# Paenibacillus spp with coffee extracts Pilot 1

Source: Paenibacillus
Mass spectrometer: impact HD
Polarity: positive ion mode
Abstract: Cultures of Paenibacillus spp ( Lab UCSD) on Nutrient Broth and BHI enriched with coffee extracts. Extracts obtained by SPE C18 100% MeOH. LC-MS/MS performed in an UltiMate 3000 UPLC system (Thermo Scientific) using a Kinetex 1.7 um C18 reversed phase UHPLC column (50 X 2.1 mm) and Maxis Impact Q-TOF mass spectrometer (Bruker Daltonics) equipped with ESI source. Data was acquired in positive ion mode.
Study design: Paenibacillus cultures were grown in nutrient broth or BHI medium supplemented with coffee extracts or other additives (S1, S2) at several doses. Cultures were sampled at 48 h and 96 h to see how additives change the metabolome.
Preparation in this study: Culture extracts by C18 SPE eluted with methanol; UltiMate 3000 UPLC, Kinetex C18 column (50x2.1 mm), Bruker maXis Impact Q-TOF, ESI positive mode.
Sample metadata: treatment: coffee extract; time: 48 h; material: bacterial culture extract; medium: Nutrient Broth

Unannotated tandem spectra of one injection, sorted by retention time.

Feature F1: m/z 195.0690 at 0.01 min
BIG PEAKS, >50%:
138.0420
MID-SIZE PEAKS, 15-50%:
110.0439	123.0168	195.0686
SMALL PEAKS, <15%:
83.0292	109.0126	132.9338	150.9460	154.0512

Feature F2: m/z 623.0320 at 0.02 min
BIG PEAKS, >50%:
540.0037	623.0316
MID-SIZE PEAKS, 15-50%:
393.9627	455.9829	475.9892	477.9846	558.0149
SMALL PEAKS, <15%:
269.9234	287.9349	289.9315	290.9159	291.9261	329.9485	331.9438	333.9402	351.9517	353.9465	373.9558	395.9611	413.9714	415.9667	457.9782	541.0066

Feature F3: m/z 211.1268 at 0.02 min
BIG PEAKS, >50%:
70.0316	138.1036	154.0512
MID-SIZE PEAKS, 15-50%:
98.0307	114.0642	183.1289	211.1258
SMALL PEAKS, <15%:
72.0120	86.0658	111.9986	126.0558	127.0614	132.9326	139.1070	140.1198	150.9447	153.0388	155.0554	155.1325	194.0987

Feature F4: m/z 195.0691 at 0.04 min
BIG PEAKS, >50%:
138.0420
MID-SIZE PEAKS, 15-50%:
110.0437	123.0167	195.0689
SMALL PEAKS, <15%:
83.0289	109.0118	132.9339	150.9460	154.0497

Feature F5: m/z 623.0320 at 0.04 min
BIG PEAKS, >50%:
540.0040	623.0316
MID-SIZE PEAKS, 15-50%:
393.9630	413.9700	455.9830	475.9899	477.9857	558.0150
SMALL PEAKS, <15%:
269.9234	287.9355	289.9313	290.9143	291.9272	331.9441	333.9390	351.9516	353.9479	373.9569	415.9666	457.9792	478.9842	541.0071

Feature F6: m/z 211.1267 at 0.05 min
BIG PEAKS, >50%:
70.0318	138.1032	154.0513	211.1262
MID-SIZE PEAKS, 15-50%:
98.0310	114.0646	155.0564	183.1284
SMALL PEAKS, <15%:
72.0122	86.0659	109.0522	110.0324	122.0563	126.0524	127.0614	132.9328	137.0460	138.0369	139.1073	140.1199	150.9465	153.0447	155.1313	166.1019	167.1029	194.0976	195.0677

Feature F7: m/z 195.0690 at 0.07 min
BIG PEAKS, >50%:
138.0418
MID-SIZE PEAKS, 15-50%:
110.0437	123.0168	195.0689
SMALL PEAKS, <15%:
83.0288	109.0118	132.9334	139.0449	150.9457

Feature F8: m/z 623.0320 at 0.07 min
BIG PEAKS, >50%:
540.0041	623.0312
MID-SIZE PEAKS, 15-50%:
393.9637	413.9704	415.9667	455.9831	475.9897	477.9852	558.0151
SMALL PEAKS, <15%:
125.9657	269.9242	289.9310	290.9151	291.9282	311.9370	329.9484	331.9445	333.9399	351.9508	353.9470	373.9566	395.9619	457.9791	541.0065

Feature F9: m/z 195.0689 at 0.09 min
BIG PEAKS, >50%:
138.0418
MID-SIZE PEAKS, 15-50%:
110.0434	123.0167	195.0687
SMALL PEAKS, <15%:
83.0292	109.0122	132.9340	139.0443	150.9459	154.0513

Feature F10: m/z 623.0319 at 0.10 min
BIG PEAKS, >50%:
540.0041	623.0315
MID-SIZE PEAKS, 15-50%:
393.9633	413.9706	455.9831	475.9896	477.9856	558.0151
SMALL PEAKS, <15%:
125.9651	269.9245	287.9365	289.9316	290.9149	291.9280	329.9481	331.9444	351.9514	353.9466	373.9593	395.9599	415.9670	457.9781	478.9814	541.0067

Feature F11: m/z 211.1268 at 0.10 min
BIG PEAKS, >50%:
70.0325	138.1033	154.0517	211.1256
MID-SIZE PEAKS, 15-50%:
86.0665	98.0310	114.0646	153.0444	183.1289
SMALL PEAKS, <15%:
72.0108	98.9452	126.0530	127.0627	132.9333	135.0664	150.9451	152.0545	155.1316	165.1182	167.1333	184.1335	194.0990

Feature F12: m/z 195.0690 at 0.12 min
BIG PEAKS, >50%:
138.0420
MID-SIZE PEAKS, 15-50%:
110.0435	123.0169	195.0688
SMALL PEAKS, <15%:
83.0298	109.0120	132.9339	150.9457

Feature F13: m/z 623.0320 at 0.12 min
BIG PEAKS, >50%:
540.0036	623.0314
MID-SIZE PEAKS, 15-50%:
393.9640	413.9717	455.9830	475.9901	477.9857	558.0148
SMALL PEAKS, <15%:
125.9656	269.9236	287.9358	289.9314	290.9152	331.9442	351.9514	353.9471	373.9568	415.9657	457.9788	541.0065

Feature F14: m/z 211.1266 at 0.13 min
BIG PEAKS, >50%:
70.0317	138.1033	154.0508	211.1265
MID-SIZE PEAKS, 15-50%:
86.0651	98.0310	114.0648	155.1311	183.1292
SMALL PEAKS, <15%:
72.0472	72.9043	90.8738	111.9981	113.0477	125.0432	127.0617	132.9330	137.0491	150.9467	153.0436	155.0577	166.1031	167.1315	184.1340	194.0962

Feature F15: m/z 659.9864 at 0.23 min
BIG PEAKS, >50%:
219.0658
MID-SIZE PEAKS, 15-50%:
175.1002	191.0568	207.0316	235.0415	657.3273	658.2972
SMALL PEAKS, <15%:
129.0759	155.0588	177.0043	177.0416	186.9758	192.0589	197.0818	200.0233	215.9973	220.0701	254.9659	270.1408	286.1258	288.1211	320.1271	332.1005	373.1486	387.1623	393.1758	402.1636	415.1702	416.1755	446.1619	452.1599	501.2178	515.2111	545.2044	612.2314	654.2453

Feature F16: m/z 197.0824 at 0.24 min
BIG PEAKS, >50%:
99.0262	155.0958	183.0927
MID-SIZE PEAKS, 15-50%:
70.0321	84.0505	95.0253	110.0438	112.0500	113.0076	122.0446	128.0316	138.0357
SMALL PEAKS, <15%:
67.0204	71.0275	80.0171	81.0131	82.0195	93.0138	96.0515	98.0331	98.0684	98.9462	107.0445	109.0481	110.0691	123.0170	123.0508	124.0135	124.0486	127.0224	130.0713	134.0490	135.0655	138.0677	158.0686	167.0727

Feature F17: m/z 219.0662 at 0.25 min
BIG PEAKS, >50%:
160.0395
MID-SIZE PEAKS, 15-50%:
84.0499	104.0784	110.0324	136.0369	148.0378	161.0422
SMALL PEAKS, <15%:
70.0327	82.0329	84.0149	85.0529	98.9454	109.0506	118.9926	119.0083	120.0559	124.0609	132.0512	149.0430	151.0344	159.0275	176.0709	186.0586	187.0615	195.0185	202.0898

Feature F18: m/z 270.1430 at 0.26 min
BIG PEAKS, >50%:
211.0906
MID-SIZE PEAKS, 15-50%:
141.0423	165.0810	183.0933
SMALL PEAKS, <15%:
86.0293	98.0310	120.0546	210.1064	212.0932	270.1429

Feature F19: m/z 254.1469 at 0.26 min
BIG PEAKS, >50%:
195.0943
MID-SIZE PEAKS, 15-50%:
125.0453	167.0967
SMALL PEAKS, <15%:
70.0318	98.0311	110.0435	169.1118	194.1102	196.0973	197.1090	254.1463

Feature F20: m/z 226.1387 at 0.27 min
BIG PEAKS, >50%:
125.0453	141.0786	154.0513	169.0762	209.1108
MID-SIZE PEAKS, 15-50%:
84.0500	98.0311	181.1135
SMALL PEAKS, <15%:
70.0318	99.0267	112.0493	136.0876	153.0433	226.1377

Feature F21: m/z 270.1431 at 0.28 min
BIG PEAKS, >50%:
211.0904
MID-SIZE PEAKS, 15-50%:
141.0420	165.0810	183.0932
SMALL PEAKS, <15%:
86.0294	98.0312	110.0438	120.0546	210.1064	212.0935	270.1429

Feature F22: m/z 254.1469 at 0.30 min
BIG PEAKS, >50%:
195.0941
MID-SIZE PEAKS, 15-50%:
125.0453	167.0968
SMALL PEAKS, <15%:
70.0321	98.0309	169.1125	194.1098	196.0975	197.1094	254.1462

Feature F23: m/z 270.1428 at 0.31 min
BIG PEAKS, >50%:
211.0903
MID-SIZE PEAKS, 15-50%:
110.0437	141.0419	165.0809	183.0932
SMALL PEAKS, <15%:
86.0293	98.0311	120.0544	156.0543	210.1059	212.0936	270.1427

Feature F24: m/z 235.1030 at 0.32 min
BIG PEAKS, >50%:
110.0437
MID-SIZE PEAKS, 15-50%:
235.1034
SMALL PEAKS, <15%:
70.0318	82.0212	83.0288	93.0150	121.0135	154.0508	162.0808	166.0394	207.1061	217.0914

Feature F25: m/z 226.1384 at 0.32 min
BIG PEAKS, >50%:
125.0452	141.0784	154.0511	169.0760	209.1108
MID-SIZE PEAKS, 15-50%:
70.0316	84.0500	98.0308	99.0265	181.1138
SMALL PEAKS, <15%:
110.0431	112.0485	126.0493	136.0871	153.0432	210.1144	226.1380

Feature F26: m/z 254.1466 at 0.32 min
BIG PEAKS, >50%:
195.0939
MID-SIZE PEAKS, 15-50%:
125.0452	167.0967
SMALL PEAKS, <15%:
70.0321	84.0495	98.0310	110.0435	122.0706	169.1118	194.1095	196.0969	197.1091	254.1461

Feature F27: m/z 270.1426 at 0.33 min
BIG PEAKS, >50%:
211.0901
MID-SIZE PEAKS, 15-50%:
141.0420	165.0807	183.0930
SMALL PEAKS, <15%:
86.0294	98.0309	110.0437	120.0545	210.1060	212.0932	270.1425

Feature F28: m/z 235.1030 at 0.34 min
BIG PEAKS, >50%:
110.0437
MID-SIZE PEAKS, 15-50%:
162.0806	235.1028
SMALL PEAKS, <15%:
70.0318	82.0211	83.0288	93.0150	154.0510	166.0395	207.1061	217.0913

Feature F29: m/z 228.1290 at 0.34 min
BIG PEAKS, >50%:
125.0452	154.0511	209.1107
MID-SIZE PEAKS, 15-50%:
70.0319	84.0497	141.0780	169.0761	181.1134
SMALL PEAKS, <15%:
98.0308	99.0266	112.0484	126.0491	136.0875	153.0431	155.0544	210.1139

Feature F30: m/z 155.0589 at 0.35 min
BIG PEAKS, >50%:
70.0317	82.0339	127.0610	155.0589
MID-SIZE PEAKS, 15-50%:
85.0091	98.0311	99.0624
SMALL PEAKS, <15%:
80.0182	83.0301	108.0170	109.0245	110.0299	123.0400	135.0056	136.0084	136.0508	153.0441

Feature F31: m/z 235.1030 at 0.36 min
BIG PEAKS, >50%:
110.0436
MID-SIZE PEAKS, 15-50%:
235.1028
SMALL PEAKS, <15%:
70.0318	82.0210	83.0289	93.0147	154.0510	162.0802	166.0399	207.1056	217.0910

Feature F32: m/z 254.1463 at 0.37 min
BIG PEAKS, >50%:
195.0938
MID-SIZE PEAKS, 15-50%:
125.0452	167.0965
SMALL PEAKS, <15%:
98.0309	122.0703	194.1098	196.0974	254.1466

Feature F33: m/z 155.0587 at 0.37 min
BIG PEAKS, >50%:
70.0319	82.0339	155.0588
MID-SIZE PEAKS, 15-50%:
85.0086	99.0626	127.0608
SMALL PEAKS, <15%:
80.0168	83.0394	98.0307	110.0327	114.0147

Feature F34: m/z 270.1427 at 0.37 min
BIG PEAKS, >50%:
211.0900
MID-SIZE PEAKS, 15-50%:
110.0436	141.0419	165.0809	183.0930
SMALL PEAKS, <15%:
70.0316	84.0497	86.0293	86.0654	98.0311	112.0595	120.0545	127.0609	129.0766	136.0375	156.0546	175.0978	210.1063	212.0935	215.0763	270.1428

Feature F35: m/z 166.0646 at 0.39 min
BIG PEAKS, >50%:
103.0258	120.0545
SMALL PEAKS, <15%:
77.0065	79.0224	91.0240	93.0403	104.0293	121.0578

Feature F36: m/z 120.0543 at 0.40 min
BIG PEAKS, >50%:
103.0254
MID-SIZE PEAKS, 15-50%:
77.0067	91.0241	95.0213
SMALL PEAKS, <15%:
81.0018	92.0278	93.0293	102.0180	105.0127	118.0372	120.0545

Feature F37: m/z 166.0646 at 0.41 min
BIG PEAKS, >50%:
103.0258	120.0545
SMALL PEAKS, <15%:
77.0065	79.0223	91.0240	93.0403	104.0293	121.0577

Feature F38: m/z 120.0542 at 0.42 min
BIG PEAKS, >50%:
91.0243	103.0254
MID-SIZE PEAKS, 15-50%:
77.0067	95.0214	102.0175	104.0288	105.0169
SMALL PEAKS, <15%:
65.0047	78.0094	81.0054	93.0396	118.0384	120.0552

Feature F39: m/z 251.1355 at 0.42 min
BIG PEAKS, >50%:
195.0940
MID-SIZE PEAKS, 15-50%:
110.0438	125.0452	167.0967
SMALL PEAKS, <15%:
70.0319	98.0310	178.1137	194.1095	196.0973	251.1352

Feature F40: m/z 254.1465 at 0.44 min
BIG PEAKS, >50%:
195.0940
MID-SIZE PEAKS, 15-50%:
98.0310	125.0452	167.0967
SMALL PEAKS, <15%:
70.0318	152.0842	169.1125	194.1101	196.0974	197.1094	254.1464
